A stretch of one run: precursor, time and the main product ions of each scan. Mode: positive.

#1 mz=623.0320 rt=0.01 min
abundant (above 50% of base peak) at m/z 540.003 623.032.
less abundant (10-50%) at m/z 393.960 413.967 415.963 455.980 475.987 477.982 558.013.
low abundance (below 10%) at m/z 289.925 331.940 351.947 353.942 457.977 541.005 559.018.

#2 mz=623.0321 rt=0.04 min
abundant (above 50% of base peak) at m/z 540.003 623.032.
less abundant (10-50%) at m/z 393.960 413.967 415.963 455.980 475.987 477.983 558.015.
low abundance (below 10%) at m/z 289.926 331.939 351.948 478.985 541.006 559.018.

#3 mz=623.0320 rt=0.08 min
abundant (above 50% of base peak) at m/z 540.003 623.032.
less abundant (10-50%) at m/z 393.961 415.964 455.980 475.987 477.985 558.014.
low abundance (below 10%) at m/z 289.926 331.940 351.948 395.957 413.969 457.977 541.006 559.017.

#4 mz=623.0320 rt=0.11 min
abundant (above 50% of base peak) at m/z 540.003 623.032.
less abundant (10-50%) at m/z 393.960 415.963 455.980 475.988 477.983 558.015.
low abundance (below 10%) at m/z 289.926 331.938 351.949 413.968 541.003.

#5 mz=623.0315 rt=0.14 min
abundant (above 50% of base peak) at m/z 540.003 623.032.
less abundant (10-50%) at m/z 393.960 413.968 455.981 475.989 477.983 558.015.
low abundance (below 10%) at m/z 287.931 289.925 291.922 331.939 351.948 353.943 415.964 457.976 541.006 559.016.

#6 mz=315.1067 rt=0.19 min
abundant (above 50% of base peak) at m/z 149.025.
less abundant (10-50%) at m/z 98.931 104.990 150.029.
low abundance (below 10%) at m/z 105.993 116.945 134.960 146.978 152.972 174.937 176.959 194.970 197.983 212.985 268.965 274.958 292.968.

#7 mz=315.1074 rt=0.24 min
abundant (above 50% of base peak) at m/z 149.025.
less abundant (10-50%) at m/z 98.931 104.991 134.958.
low abundance (below 10%) at m/z 93.024 116.944 150.028 190.928 194.971 212.983 250.957 274.952 290.927 292.966.

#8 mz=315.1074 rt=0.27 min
abundant (above 50% of base peak) at m/z 149.025.
less abundant (10-50%) at m/z 98.931 104.991.
low abundance (below 10%) at m/z 116.945 134.961 150.030 152.970 176.957 194.971 274.957 292.969.

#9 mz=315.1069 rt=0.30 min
abundant (above 50% of base peak) at m/z 104.991 149.024.
less abundant (10-50%) at m/z 98.931 116.946.
low abundance (below 10%) at m/z 105.993 110.027 134.959 150.029 152.973 176.959 178.994 194.972 233.048 257.938 274.960 290.928 292.966.

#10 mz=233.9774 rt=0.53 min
abundant (above 50% of base peak) at m/z 132.921 150.935.
less abundant (10-50%) at m/z 98.931 108.916 116.945 134.961 142.919 148.939 149.925 152.972 177.908 195.922.
low abundance (below 10%) at m/z 166.951 168.947 176.953 192.962 194.975 214.997.

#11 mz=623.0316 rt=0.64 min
abundant (above 50% of base peak) at m/z 540.003 623.032.
less abundant (10-50%) at m/z 393.961 413.967 455.981 475.987 477.984 558.015.
low abundance (below 10%) at m/z 289.926 291.921 331.940 351.948 353.945 415.964 457.975 541.006.

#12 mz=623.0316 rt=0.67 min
abundant (above 50% of base peak) at m/z 540.003 623.032.
less abundant (10-50%) at m/z 393.961 413.968 415.963 455.981 475.989 477.984 541.005 558.014.
low abundance (below 10%) at m/z 289.926 331.940 351.947 353.944 395.957 457.976 559.015.

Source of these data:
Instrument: impact HD
Run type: blank
Dataset: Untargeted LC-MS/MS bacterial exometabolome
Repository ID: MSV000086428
